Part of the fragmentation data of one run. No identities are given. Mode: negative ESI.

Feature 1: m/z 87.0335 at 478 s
strong (>30%): 87.0337
medium (5-30%): 87.0361
weak (<5%): 83.9075 68.9320

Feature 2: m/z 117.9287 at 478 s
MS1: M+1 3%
strong (>30%): 117.9288
medium (5-30%): 100.9260
weak (<5%): 74.0325

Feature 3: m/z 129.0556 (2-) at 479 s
strong (>30%): 85.0294

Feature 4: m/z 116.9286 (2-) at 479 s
strong (>30%): 116.9287
medium (5-30%): 99.9259
weak (<5%): 73.0292

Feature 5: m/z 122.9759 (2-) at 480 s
strong (>30%): 122.9759 79.9571 94.9808
weak (<5%): 64.9699

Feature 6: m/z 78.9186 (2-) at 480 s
strong (>30%): 78.9186
medium (5-30%): 63.9620
weak (<5%): 91.6344

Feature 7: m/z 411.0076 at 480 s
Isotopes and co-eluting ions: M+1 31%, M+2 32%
strong (>30%): 375.0314 353.0494

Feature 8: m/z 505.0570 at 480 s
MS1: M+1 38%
strong (>30%): 375.0314 353.0494

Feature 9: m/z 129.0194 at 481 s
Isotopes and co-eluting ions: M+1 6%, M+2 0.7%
strong (>30%): 85.0293
medium (5-30%): 129.0195

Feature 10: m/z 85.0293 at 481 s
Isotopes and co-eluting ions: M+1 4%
strong (>30%): 85.0293

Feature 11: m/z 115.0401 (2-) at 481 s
strong (>30%): 115.0402
medium (5-30%): 71.0499 71.0135 69.0342
weak (<5%): 97.9314 113.0245 124.0636 122.4711 127.9239 96.3040 113.2059 79.4906 102.3453 50.9963 85.0978 54.8959 79.7889 94.6094

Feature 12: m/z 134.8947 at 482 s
strong (>30%): 134.8948
weak (<5%): 99.9258

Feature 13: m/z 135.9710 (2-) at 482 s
strong (>30%): 135.9711
medium (5-30%): 109.9421 80.9650
weak (<5%): 105.9607

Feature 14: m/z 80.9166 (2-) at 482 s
strong (>30%): 80.9166
medium (5-30%): 80.9650

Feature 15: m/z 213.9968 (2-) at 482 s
strong (>30%): 129.0195 85.0293
medium (5-30%): 61.9879

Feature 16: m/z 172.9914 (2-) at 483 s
strong (>30%): 172.9916
weak (<5%): 79.9570 109.0296 98.0010 115.0400 93.0345 97.0295 85.0657

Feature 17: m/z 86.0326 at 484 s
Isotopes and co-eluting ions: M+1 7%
strong (>30%): 86.0327

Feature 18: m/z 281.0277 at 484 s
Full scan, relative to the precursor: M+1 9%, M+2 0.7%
strong (>30%): 129.0195 85.0293
weak (<5%): 151.0013

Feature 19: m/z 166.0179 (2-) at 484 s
strong (>30%): 166.0182
medium (5-30%): 79.9571 106.9809
weak (<5%): 124.0075 102.0560 80.9649 138.0560 91.6319 91.6344

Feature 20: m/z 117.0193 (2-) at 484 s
strong (>30%): 99.9259
medium (5-30%): 73.0291
weak (<5%): 59.0133 117.0195

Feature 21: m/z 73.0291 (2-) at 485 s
strong (>30%): 73.0292
medium (5-30%): 55.0183
weak (<5%): 53.5804 62.2354 86.3618 57.3486 61.2129 55.9255 53.9795 54.7798

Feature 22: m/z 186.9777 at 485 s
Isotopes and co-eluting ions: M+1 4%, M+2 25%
strong (>30%): 129.0195 85.0293

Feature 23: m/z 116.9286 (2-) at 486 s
strong (>30%): 116.9286
medium (5-30%): 99.9258
weak (<5%): 73.0291 59.0133

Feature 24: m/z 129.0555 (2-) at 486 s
strong (>30%): 85.0293

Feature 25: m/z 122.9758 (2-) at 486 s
strong (>30%): 122.9759 79.9571 94.9808
weak (<5%): 64.9698

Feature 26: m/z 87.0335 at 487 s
strong (>30%): 87.0336
medium (5-30%): 87.0361
weak (<5%): 58.9151 58.0865

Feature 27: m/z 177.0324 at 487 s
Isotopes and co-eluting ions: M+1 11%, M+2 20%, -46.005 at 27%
strong (>30%): 177.0324 128.8401 64.0552 87.0373 61.9389

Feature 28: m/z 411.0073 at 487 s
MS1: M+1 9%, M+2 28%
strong (>30%): 375.0313 353.0493
weak (<5%): 90.9486

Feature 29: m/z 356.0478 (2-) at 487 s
strong (>30%): 356.0475
medium (5-30%): 93.0345 274.0952 81.9529
weak (<5%): 94.0379 196.0494 82.9607 272.0805 290.0910 276.1017 195.0456 80.9650 263.8941 190.7742 138.8228 366.8003 133.0025 147.3338

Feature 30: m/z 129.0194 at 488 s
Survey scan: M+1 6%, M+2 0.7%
strong (>30%): 85.0293
medium (5-30%): 129.0195

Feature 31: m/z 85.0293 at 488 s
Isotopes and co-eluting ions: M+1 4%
strong (>30%): 85.0294

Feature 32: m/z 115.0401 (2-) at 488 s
strong (>30%): 115.0402 71.0499
medium (5-30%): 71.0135 69.0342
weak (<5%): 113.0246 97.9312

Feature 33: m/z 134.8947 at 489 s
strong (>30%): 134.8948
weak (<5%): 99.9258

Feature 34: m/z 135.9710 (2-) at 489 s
strong (>30%): 135.9711
medium (5-30%): 109.9421 80.9649
weak (<5%): 105.9604 148.9740 100.9259 79.9572 128.1158

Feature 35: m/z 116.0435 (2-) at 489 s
strong (>30%): 116.0435 99.9258 72.0532
medium (5-30%): 70.0375 72.0168
weak (<5%): 71.0135 71.0499 69.0342 62.0285

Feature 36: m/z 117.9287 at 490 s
strong (>30%): 117.9288
medium (5-30%): 100.9259
weak (<5%): 74.0326 73.0292

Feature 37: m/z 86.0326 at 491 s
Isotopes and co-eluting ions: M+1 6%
strong (>30%): 86.0327

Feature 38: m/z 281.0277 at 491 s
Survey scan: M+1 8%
strong (>30%): 129.0195 85.0293
weak (<5%): 151.0015

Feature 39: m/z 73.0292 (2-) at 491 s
strong (>30%): 73.0292
medium (5-30%): 55.0183
weak (<5%): 75.4607 57.4623 86.9509 77.1964 54.5489 77.9960 67.1922 57.5333 51.5404

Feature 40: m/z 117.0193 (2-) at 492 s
strong (>30%): 99.9258 73.0292 59.0133
medium (5-30%): 117.0194

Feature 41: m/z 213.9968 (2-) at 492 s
strong (>30%): 129.0195 85.0293
medium (5-30%): 61.9879

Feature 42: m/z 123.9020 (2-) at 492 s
strong (>30%): 123.9022
weak (<5%): 79.9570

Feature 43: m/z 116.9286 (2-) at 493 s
strong (>30%): 116.9286
medium (5-30%): 99.9258
weak (<5%): 59.0133 73.0291

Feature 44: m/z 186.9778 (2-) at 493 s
strong (>30%): 129.0195 85.0293

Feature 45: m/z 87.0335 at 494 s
strong (>30%): 87.0337
medium (5-30%): 87.0361
weak (<5%): 58.9955

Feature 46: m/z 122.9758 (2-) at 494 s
strong (>30%): 122.9759 79.9571 94.9808
weak (<5%): 64.9698 59.0133

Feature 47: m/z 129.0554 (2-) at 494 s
strong (>30%): 85.0293

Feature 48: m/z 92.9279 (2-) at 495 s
strong (>30%): 92.9280
weak (<5%): 77.9778 109.7253 69.2378 102.1887 110.2399 74.3962 66.1580 59.0409 81.3544 52.7272 61.2525 55.2008

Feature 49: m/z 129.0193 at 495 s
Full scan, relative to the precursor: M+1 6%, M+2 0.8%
strong (>30%): 85.0293
medium (5-30%): 129.0195

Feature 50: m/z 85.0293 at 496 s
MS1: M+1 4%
strong (>30%): 85.0294

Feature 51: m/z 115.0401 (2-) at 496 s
strong (>30%): 115.0402 71.0499
medium (5-30%): 71.0135 69.0342
weak (<5%): 113.0246

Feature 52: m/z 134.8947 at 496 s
strong (>30%): 134.8948
weak (<5%): 99.9259

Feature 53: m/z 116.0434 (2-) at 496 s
strong (>30%): 116.0435 99.9258
medium (5-30%): 72.0532 70.0375 72.0168 71.0498 71.0135
weak (<5%): 73.0291 114.0278 69.0342

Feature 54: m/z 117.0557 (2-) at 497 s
strong (>30%): 99.9259 59.0133 73.0292 117.0558

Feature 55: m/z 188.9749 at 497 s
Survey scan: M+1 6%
strong (>30%): 129.0195 85.0293
weak (<5%): 131.0239

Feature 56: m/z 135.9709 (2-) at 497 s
strong (>30%): 135.9711
medium (5-30%): 109.9421 80.9650
weak (<5%): 105.9605 78.5655 95.7285 110.1906 103.6364 75.2711

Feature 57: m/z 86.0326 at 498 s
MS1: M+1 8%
strong (>30%): 86.0327

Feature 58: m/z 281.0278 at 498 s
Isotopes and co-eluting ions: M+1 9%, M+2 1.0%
strong (>30%): 129.0195 85.0293
weak (<5%): 151.0014

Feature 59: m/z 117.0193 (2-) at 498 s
strong (>30%): 99.9259 59.0133 73.0292
medium (5-30%): 117.0194

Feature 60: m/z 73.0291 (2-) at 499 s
strong (>30%): 73.0292
medium (5-30%): 55.0183
weak (<5%): 85.1641

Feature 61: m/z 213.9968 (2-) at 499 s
strong (>30%): 129.0195 85.0294
medium (5-30%): 61.9879

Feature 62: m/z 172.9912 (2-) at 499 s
strong (>30%): 172.9916
weak (<5%): 79.9570 115.0402 109.0295 111.0816 98.0009 129.0561 127.1128

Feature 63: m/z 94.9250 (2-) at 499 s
strong (>30%): 94.9251 79.9572
weak (<5%): 67.0299 76.9698 92.3336 97.3058 68.2380 93.3750 106.8459 68.5127 104.2949 80.7018 80.1035

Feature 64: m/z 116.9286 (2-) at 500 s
strong (>30%): 116.9287
medium (5-30%): 59.0133 99.9258 73.0292

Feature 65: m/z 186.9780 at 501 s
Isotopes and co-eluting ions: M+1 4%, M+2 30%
strong (>30%): 129.0195 85.0293

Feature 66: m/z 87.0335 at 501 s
strong (>30%): 87.0337
medium (5-30%): 87.0361
weak (<5%): 58.9956 80.9903

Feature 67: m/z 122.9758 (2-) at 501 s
strong (>30%): 122.9759 79.9571 94.9808
weak (<5%): 64.9698

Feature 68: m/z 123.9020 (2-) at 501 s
strong (>30%): 123.9022
weak (<5%): 79.9571 91.6332

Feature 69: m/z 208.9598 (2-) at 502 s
strong (>30%): 151.0014
medium (5-30%): 141.9805 182.9808 85.0293
weak (<5%): 92.9280 208.9603

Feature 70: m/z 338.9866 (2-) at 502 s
strong (>30%): 129.0195
medium (5-30%): 85.0293 151.0014 186.9779
weak (<5%): 208.9600

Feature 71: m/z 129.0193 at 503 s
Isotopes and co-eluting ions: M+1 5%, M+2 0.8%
strong (>30%): 85.0293
medium (5-30%): 129.0195

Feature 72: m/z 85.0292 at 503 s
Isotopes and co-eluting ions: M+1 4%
strong (>30%): 85.0294

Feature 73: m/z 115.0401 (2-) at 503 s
strong (>30%): 115.0402 71.0499
medium (5-30%): 71.0135 69.0342
weak (<5%): 113.0245 97.9314

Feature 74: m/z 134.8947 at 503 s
strong (>30%): 134.8948
weak (<5%): 99.9258

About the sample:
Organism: Mus musculus
Instrument: Thermo Exactive Plus Orbitrap
Genotype: wild type
Time: 9 h
Treatment: LPS
Method: HILIC, negative mode
Material: bone marrow-derived macrophages
Sample: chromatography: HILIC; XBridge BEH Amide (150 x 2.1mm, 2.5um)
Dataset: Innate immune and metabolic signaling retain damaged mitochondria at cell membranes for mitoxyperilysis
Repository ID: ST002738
